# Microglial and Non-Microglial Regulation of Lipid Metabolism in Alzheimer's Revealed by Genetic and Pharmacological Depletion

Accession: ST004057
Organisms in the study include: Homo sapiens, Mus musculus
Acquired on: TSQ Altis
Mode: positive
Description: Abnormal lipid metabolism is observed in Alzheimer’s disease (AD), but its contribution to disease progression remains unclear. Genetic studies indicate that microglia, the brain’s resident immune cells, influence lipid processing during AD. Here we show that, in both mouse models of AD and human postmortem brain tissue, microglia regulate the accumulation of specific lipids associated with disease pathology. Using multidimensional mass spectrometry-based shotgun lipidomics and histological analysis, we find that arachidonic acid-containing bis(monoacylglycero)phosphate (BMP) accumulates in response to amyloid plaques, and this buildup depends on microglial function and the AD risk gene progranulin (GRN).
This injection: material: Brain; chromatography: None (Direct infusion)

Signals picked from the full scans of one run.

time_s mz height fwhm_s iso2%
28 965.5 2.2e5 13 -
28 896.9 2.1e5 4 -
29 901.8 2.0e5 6 -
29 984.9 1.7e5 8 -
29 632.8 2.4e5 4 -
30 621.8 1.8e5 5 -
30 922.0 1.7e5 3 -
31 894.8 2.2e5 4 -
31 655.0 2.1e5 5 -
31 988.9 1.6e5 7 -
32 585.9 2.3e5 3 -
32 976.8 1.9e5 7 -
32 971.1 1.6e5 5 -
32 568.1 2.3e5 6 -
32 907.6 1.9e5 5 -
32 852.9 1.8e5 4 -
32 940.1 1.8e5 3 -
33 961.3 2.4e5 8 -
33 926.7 2.3e5 4 -
33 973.5 2.3e5 3 -
34 972.0 1.6e5 3 -
34 978.2 2.4e5 13 -
34 608.2 2.3e5 4 -
34 925.9 2.2e5 6 -
34 673.8 2.0e5 5 -
35 660.7 2.4e5 3 -
35 699.9 2.1e5 3 -
35 889.1 2.3e5 6 -
36 993.8 1.6e5 3 -
36 628.8 2.2e5 6 -
36 627.9 2.2e5 8 -
36 636.0 2.1e5 7 -
37 909.3 2.2e5 5 -
37 977.2 1.8e5 4 -
37 954.8 2.3e5 5 -
37 941.2 2.1e5 5 -
37 666.0 2.1e5 4 -
38 962.2 2.3e5 3 -
38 989.6 2.0e5 9 -
38 899.9 2.4e5 5 -
38 976.1 1.9e5 5 -
38 995.9 1.9e5 9 -
39 865.0 2.3e5 5 -
39 905.8 2.3e5 6 -
39 925.9 1.9e5 3 -
39 997.5 2.2e5 13 -
40 990.2 2.4e5 3 -
40 582.5 2.2e5 5 -
40 570.0 2.1e5 8 -
40 717.9 1.9e5 9 -
40 970.8 1.8e5 4 -
41 959.8 2.3e5 8 -
41 965.6 2.2e5 26 -
41 627.9 2.0e5 3 -
42 847.7 2.3e5 4 -
42 910.9 2.1e5 5 -
43 986.4 2.2e5 13 -
43 540.0 2.2e5 6 -
43 993.5 2.3e5 13 -
44 932.8 2.3e5 5 -
44 887.8 2.1e5 10 -
44 893.0 2.3e5 5 -
45 994.5 2.4e5 14 -
45 716.1 2.1e5 3 -
45 857.0 1.9e5 6 -
46 873.1 2.3e5 8 -
46 990.9 1.9e5 3 -
47 704.1 2.3e5 4 -
47 626.5 2.2e5 4 -
47 542.7 2.0e5 5 -
47 955.9 1.6e5 4 -
48 987.3 2.3e5 3 -
48 715.6 2.3e5 3 -
48 978.0 1.9e5 8 -
49 995.4 2.0e5 12 -
49 970.7 1.9e5 4 -
49 628.6 1.7e5 7 -
49 540.0 2.3e5 4 -
49 964.3 2.2e5 5 -
49 961.2 2.2e5 256 -
50 976.9 2.1e5 4 -
51 937.9 2.3e5 4 -
51 977.5 2.3e5 252 -
51 954.2 2.2e5 4 -
51 995.8 2.0e5 6 -
51 971.9 2.0e5 4 -
52 989.1 2.4e5 12 -
52 663.9 2.4e5 13 -
52 716.1 2.3e5 10 -
52 975.3 2.1e5 7 -
53 942.9 1.5e5 4 -
53 981.5 2.3e5 34 -
53 967.2 2.1e5 9 -
53 979.1 1.7e5 7 -
54 926.2 2.3e5 251 -
54 951.2 2.3e5 3 -
54 994.9 1.9e5 7 -
54 987.5 2.3e5 271 -
55 959.9 2.3e5 13 -
55 978.7 2.2e5 4 -
